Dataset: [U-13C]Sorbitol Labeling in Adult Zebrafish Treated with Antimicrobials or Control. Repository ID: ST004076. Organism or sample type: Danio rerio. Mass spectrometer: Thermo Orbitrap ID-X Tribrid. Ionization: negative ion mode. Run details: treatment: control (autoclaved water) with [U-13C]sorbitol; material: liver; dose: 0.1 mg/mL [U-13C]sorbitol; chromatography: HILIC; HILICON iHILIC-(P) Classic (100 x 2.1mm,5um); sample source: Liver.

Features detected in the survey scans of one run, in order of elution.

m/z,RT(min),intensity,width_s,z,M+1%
338.985,1.25,2.6e3,3,-,-
309.280,1.26,8.7e4,4,1,17
349.275,1.26,7.1e4,4,1,22
357.280,1.26,2.8e4,4,1,28
311.295,1.26,2.8e4,5,1,25
409.236,1.26,2.7e4,3,1,23
655.473,1.26,2.4e4,4,1,45
362.237,1.26,1.8e4,4,-,-
325.312,1.26,7.4e3,3,-,-
169.098,1.26,7.0e3,16,-,-
425.210,1.26,6.4e3,1,-,-
325.217,1.26,5.9e3,3,-,-
590.418,1.26,5.4e3,4,-,-
136.991,1.26,5.3e3,3,-,-
365.268,1.26,5.1e3,3,-,-
126.031,1.26,3.9e3,3,-,-
70.816,1.26,3.8e3,5,-,-
91.022,1.26,3.5e3,6,-,-
82.313,1.26,3.0e3,3,-,-
81.934,1.26,2.9e3,3,-,-
117.997,1.26,2.8e3,2,-,-
82.312,1.26,2.6e3,3,-,-
331.264,1.27,6.1e4,4,1,22
363.209,1.27,3.0e4,4,1,23
417.322,1.27,2.8e4,5,1,21
355.264,1.27,2.3e4,4,-,-
423.221,1.27,1.8e4,3,1,35
315.233,1.27,1.7e4,3,-,-
390.228,1.27,1.6e4,2,-,-
173.423,1.27,1.5e4,4,-,-
81.808,1.27,1.4e4,4,-,-
223.028,1.27,1.2e4,6,-,-
337.311,1.27,1.2e4,4,-,-
356.267,1.27,9.6e3,3,-,-
341.269,1.27,9.3e3,4,-,-
609.489,1.27,9.2e3,4,-,-
321.244,1.27,8.7e3,4,-,-
379.252,1.27,7.7e3,2,-,-
314.078,1.27,7.1e3,3,-,-
377.236,1.27,6.8e3,3,-,-
